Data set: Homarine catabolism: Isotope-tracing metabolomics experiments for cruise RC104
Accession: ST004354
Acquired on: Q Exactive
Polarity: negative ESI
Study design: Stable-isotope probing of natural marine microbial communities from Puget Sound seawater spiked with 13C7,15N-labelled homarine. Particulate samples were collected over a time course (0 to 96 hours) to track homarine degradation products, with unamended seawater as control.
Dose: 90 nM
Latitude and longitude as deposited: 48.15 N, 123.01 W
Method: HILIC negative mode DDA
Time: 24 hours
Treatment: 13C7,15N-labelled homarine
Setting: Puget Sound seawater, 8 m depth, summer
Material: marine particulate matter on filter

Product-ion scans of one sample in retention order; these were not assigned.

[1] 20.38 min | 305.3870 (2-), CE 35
74.9925 (0.233)
217.1025 (0.750)
238.9482 (0.373)
252.9609 (0.186)
253.4272 (0.226)
257.4130 (0.199)
264.9286 (0.213)
264.9432 (0.444)
265.9175 (0.428)
266.4175 (0.347)
269.9019 (0.966)
269.9176 (0.215)
270.4028 (1.000)
270.4181 (0.224)
270.9003 (0.494)
278.9199 (0.632)
279.4182 (0.352)
279.9178 (0.271)
291.8953 (0.243)
291.9102 (0.242)
322.9321 (0.194)
330.9149 (0.402)

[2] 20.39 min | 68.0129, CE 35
50.0024 (0.360)
65.9973 (0.030)
68.0129 (1.000)

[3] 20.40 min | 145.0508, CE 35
64.0180 (0.047)
65.0132 (0.050)
77.0133 (0.129)
104.0242 (0.044)
118.0399 (1.000)
145.0510 (0.448)

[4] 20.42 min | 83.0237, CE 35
65.0133 (0.018)
65.9973 (0.006)
68.0003 (0.006)
83.0238 (1.000)

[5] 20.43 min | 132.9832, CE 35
65.0133 (0.032)
67.0289 (0.009)
68.0242 (0.006)
74.9926 (0.088)
82.0397 (0.012)
91.0290 (0.036)
92.0241 (0.009)
92.0323 (0.011)
93.0001 (0.039)
105.0446 (0.009)
106.0399 (0.040)
132.9833 (1.000)

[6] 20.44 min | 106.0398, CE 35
64.0181 (0.108)
65.0133 (0.151)
79.0289 (0.007)
106.0399 (1.000)

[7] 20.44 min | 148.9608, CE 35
74.9925 (0.572)
106.0398 (0.032)
148.9608 (1.000)

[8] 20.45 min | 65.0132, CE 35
64.0055 (0.022)
65.0133 (1.000)

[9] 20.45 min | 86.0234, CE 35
58.8897 (0.045)
59.8993 (0.042)
76.8883 (0.050)
86.0235 (1.000)

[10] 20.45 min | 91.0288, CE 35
50.0024 (0.237)
64.0180 (0.064)
65.0132 (0.014)
74.9895 (0.161)
86.9543 (0.014)
91.0289 (1.000)

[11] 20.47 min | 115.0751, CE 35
50.9758 (0.035)
55.0197 (0.038)
71.0490 (0.152)
73.0395 (0.260)
74.9926 (0.611)
89.0133 (0.075)
95.8974 (0.038)
112.1360 (0.049)
115.0752 (1.000)

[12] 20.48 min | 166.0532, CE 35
58.0287 (0.023)
65.0132 (0.021)
67.0290 (0.025)
74.9925 (0.032)
79.9561 (0.509)
80.9640 (0.042)
81.0446 (0.051)
82.0398 (0.040)
97.0394 (0.089)
98.0235 (0.023)
109.0397 (0.028)
123.0553 (0.024)
124.0397 (0.023)
124.0504 (0.131)
124.0871 (0.023)
125.0345 (0.032)
139.0505 (0.026)
166.0536 (1.000)

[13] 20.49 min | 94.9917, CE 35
76.9688 (1.000)
94.9917 (0.465)

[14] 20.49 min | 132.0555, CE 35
58.0286 (0.047)
64.0180 (0.084)
65.0133 (0.177)
67.0289 (0.675)
74.9926 (0.111)
81.0446 (0.211)
91.0289 (1.000)
105.0446 (0.316)
132.0556 (0.952)

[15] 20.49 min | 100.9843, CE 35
56.9945 (0.730)
58.0286 (1.000)
60.9920 (0.466)
73.8859 (0.128)
74.9925 (0.736)
82.9354 (0.120)
83.0237 (0.161)
91.0948 (0.123)

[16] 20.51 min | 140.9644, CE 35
63.9612 (0.044)
74.9926 (1.000)

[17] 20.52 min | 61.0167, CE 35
60.9919 (1.000)

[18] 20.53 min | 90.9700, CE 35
50.0024 (0.094)
59.9661 (0.010)
64.0181 (0.026)
65.0134 (0.013)
74.9895 (0.102)
90.9701 (1.000)

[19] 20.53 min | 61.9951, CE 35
60.9919 (0.007)
61.9871 (1.000)
61.9952 (0.460)

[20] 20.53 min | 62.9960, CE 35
60.9919 (0.006)
62.9961 (1.000)

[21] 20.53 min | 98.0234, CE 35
58.9082 (0.017)
66.0086 (0.026)
70.0286 (0.051)
80.0128 (0.020)
80.0241 (0.037)
98.0235 (1.000)

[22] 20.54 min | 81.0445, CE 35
64.0180 (0.034)
65.0133 (0.178)
78.9577 (0.009)
81.0445 (1.000)

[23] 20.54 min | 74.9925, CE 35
74.9925 (1.000)

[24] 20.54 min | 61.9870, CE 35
60.9919 (0.009)
61.9872 (1.000)
61.9952 (0.459)

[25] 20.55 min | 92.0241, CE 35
50.0024 (0.081)
65.0132 (1.000)
92.0241 (0.600)

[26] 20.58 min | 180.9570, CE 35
74.9926 (1.000)
140.9646 (0.473)
158.9754 (0.150)

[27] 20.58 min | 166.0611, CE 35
58.0287 (0.041)
65.0134 (0.051)
74.9925 (0.042)
79.9561 (1.000)
80.9639 (0.067)
81.0446 (0.069)
82.0399 (0.128)
97.0396 (0.150)
109.0396 (0.046)
123.0553 (0.059)
124.0505 (0.179)
125.0346 (0.048)
139.0504 (0.085)

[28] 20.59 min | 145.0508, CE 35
64.0180 (0.059)
65.0133 (0.043)
77.0133 (0.098)
118.0399 (1.000)
145.0509 (0.414)

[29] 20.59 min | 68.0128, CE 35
50.0024 (0.363)
65.9973 (0.029)
68.0129 (1.000)

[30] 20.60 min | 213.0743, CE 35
63.9612 (0.104)
64.9690 (0.224)
65.9684 (0.014)
92.0493 (0.029)
93.0526 (0.032)
136.0427 (0.026)
137.0462 (0.016)
141.0004 (0.038)
142.0041 (0.049)
146.0964 (0.010)
147.0997 (0.070)
148.1122 (0.014)
149.1154 (0.116)
156.0117 (0.018)
157.0152 (0.024)
213.0779 (1.000)

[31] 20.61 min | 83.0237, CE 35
65.0133 (0.024)
65.9972 (0.006)
68.0004 (0.006)
83.0238 (1.000)

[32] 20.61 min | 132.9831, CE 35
64.0181 (0.005)
65.0133 (0.030)
67.0288 (0.007)
68.0241 (0.006)
74.9925 (0.090)
82.0398 (0.008)
91.0289 (0.034)
92.0241 (0.008)
92.0322 (0.008)
93.0001 (0.040)
105.0446 (0.010)
106.0398 (0.031)
132.9832 (1.000)

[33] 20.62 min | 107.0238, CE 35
65.0133 (1.000)
65.9973 (0.042)
66.0085 (0.048)

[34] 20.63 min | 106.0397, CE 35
64.0180 (0.112)
65.0133 (0.155)
79.0289 (0.011)
106.0398 (1.000)

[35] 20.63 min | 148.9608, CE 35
74.9925 (0.579)
106.0399 (0.030)
148.9608 (1.000)

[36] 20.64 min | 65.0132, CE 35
64.0054 (0.020)
65.0132 (1.000)

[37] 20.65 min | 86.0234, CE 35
50.4414 (0.041)
57.9924 (0.036)
63.8477 (0.044)
68.0130 (0.041)
70.5214 (0.037)
86.0235 (1.000)

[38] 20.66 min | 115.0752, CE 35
58.0287 (0.058)
59.0126 (0.048)
64.0180 (0.056)
71.0126 (0.123)
71.0490 (0.234)
73.0394 (0.366)
74.9925 (0.609)
84.0112 (0.052)
89.0135 (0.092)
115.0753 (1.000)

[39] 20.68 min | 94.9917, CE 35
76.9688 (1.000)
94.9918 (0.472)

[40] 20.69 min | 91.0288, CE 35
50.0024 (0.181)
52.9872 (0.021)
56.9358 (0.019)
64.0051 (0.023)
64.0179 (0.046)
66.8901 (0.021)
74.9895 (0.313)
76.0602 (0.023)
91.0289 (1.000)

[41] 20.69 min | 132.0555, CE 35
64.0180 (0.056)
65.0132 (0.154)
67.0289 (0.727)
74.9925 (0.089)
81.0445 (0.231)
91.0289 (1.000)
93.0000 (0.041)
105.0446 (0.282)
132.0556 (0.914)

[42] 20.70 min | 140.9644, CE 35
63.9612 (0.060)
74.9925 (1.000)

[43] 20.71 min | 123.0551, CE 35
58.0287 (0.145)
64.0180 (0.107)
65.0134 (0.201)
66.0336 (0.039)
68.0130 (0.036)
79.0289 (0.089)
81.0446 (0.866)
82.0286 (0.248)
82.0398 (0.058)
95.0124 (0.056)
95.0602 (0.080)
96.0443 (0.074)
123.0553 (1.000)

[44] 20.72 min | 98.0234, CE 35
52.0430 (0.017)
66.0085 (0.039)
67.0077 (0.019)
69.9277 (0.023)
70.0286 (0.030)
72.9784 (0.018)
80.0130 (0.029)
80.0241 (0.023)
98.0235 (1.000)

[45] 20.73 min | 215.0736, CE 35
65.9570 (0.108)
66.9648 (0.214)
74.9926 (0.037)
92.0492 (0.021)
93.0527 (0.039)
132.9834 (0.024)
138.0387 (0.025)
139.0418 (0.011)
142.9965 (0.027)
143.9998 (0.056)
144.0080 (0.046)
147.0999 (0.083)
148.9609 (0.264)
149.1155 (0.127)
158.0074 (0.022)
159.0108 (0.030)
174.9403 (0.073)
188.9539 (0.029)
192.9510 (0.038)
215.0736 (1.000)

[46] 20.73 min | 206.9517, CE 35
74.9926 (0.014)
132.9832 (0.073)
188.9405 (0.006)
206.9518 (1.000)

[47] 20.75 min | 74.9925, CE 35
74.9926 (1.000)

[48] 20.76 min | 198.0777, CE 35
63.0489 (0.073)
65.0133 (0.327)
74.9926 (0.612)
75.9934 (0.087)
78.9176 (0.205)
80.9156 (0.156)
90.9699 (0.094)
91.0289 (0.098)
95.8982 (0.085)
105.0447 (0.131)
106.0401 (0.149)
130.0401 (0.187)
132.0554 (0.104)
132.9834 (0.715)
144.0559 (0.168)
156.0557 (0.264)
157.0510 (0.266)
158.0588 (0.132)
171.0669 (1.000)
172.9759 (0.681)
198.0773 (0.434)

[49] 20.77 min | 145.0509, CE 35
64.0180 (0.052)
65.0133 (0.044)
77.0132 (0.102)
118.0399 (1.000)
145.0510 (0.384)

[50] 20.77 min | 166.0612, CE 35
74.9927 (0.065)
79.9561 (1.000)
80.9639 (0.065)
81.0445 (0.125)
82.0286 (0.042)
82.0399 (0.100)
97.0395 (0.183)
109.0397 (0.064)
123.0552 (0.067)
124.0504 (0.207)
125.0349 (0.077)
139.0504 (0.086)

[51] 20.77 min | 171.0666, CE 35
65.0133 (0.079)
74.9926 (0.487)
90.9701 (0.173)
91.0288 (0.057)
119.0240 (0.068)
132.0556 (0.121)
132.9832 (1.000)
146.0349 (0.103)
146.0714 (0.040)
154.9468 (0.075)
154.9588 (0.231)

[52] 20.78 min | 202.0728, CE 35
65.0132 (0.494)
65.9972 (0.259)
81.0446 (0.171)
82.0398 (0.401)
92.0241 (0.229)
93.0445 (0.173)
106.0398 (0.420)
119.0239 (0.232)
121.0508 (0.262)
132.0556 (0.613)
133.0396 (0.546)
133.0508 (0.480)
134.0350 (0.340)
135.9813 (0.190)
136.0502 (0.206)
148.0506 (0.353)
160.0506 (0.344)
161.0454 (0.224)
162.0538 (0.527)
175.0619 (1.000)
175.0695 (0.196)
202.0722 (0.657)

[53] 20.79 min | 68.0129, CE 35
50.0024 (0.351)
65.9973 (0.032)
68.0129 (1.000)

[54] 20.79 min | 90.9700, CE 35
50.0024 (0.077)
56.9919 (0.008)
59.0126 (0.011)
64.0054 (0.008)
64.0181 (0.015)
74.9895 (0.099)
90.9701 (1.000)

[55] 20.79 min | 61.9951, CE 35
60.9919 (0.009)
61.9872 (1.000)
61.9952 (0.484)

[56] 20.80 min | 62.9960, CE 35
62.9961 (1.000)

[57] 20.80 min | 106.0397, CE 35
62.9056 (0.006)
64.0180 (0.108)
65.0133 (0.160)
79.0289 (0.009)
106.0398 (1.000)

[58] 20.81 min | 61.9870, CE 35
60.9919 (0.009)
61.9871 (1.000)
61.9952 (0.476)

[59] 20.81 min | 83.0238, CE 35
65.0132 (0.021)
65.9972 (0.005)
68.0004 (0.005)
83.0238 (1.000)

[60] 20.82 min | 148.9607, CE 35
74.9926 (0.607)
106.0398 (0.036)
148.9609 (1.000)

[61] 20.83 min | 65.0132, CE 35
64.0054 (0.023)
65.0133 (1.000)

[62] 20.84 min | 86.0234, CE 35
58.9213 (0.039)
71.9577 (0.040)
86.0235 (1.000)

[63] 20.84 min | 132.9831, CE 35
64.0179 (0.007)
65.0132 (0.042)
67.0289 (0.010)
74.9896 (0.011)
74.9925 (0.083)
82.0397 (0.012)
91.0289 (0.040)
92.0241 (0.011)
92.0322 (0.007)
93.0001 (0.039)
105.0444 (0.010)
106.0398 (0.037)
106.0477 (0.006)
132.9832 (1.000)
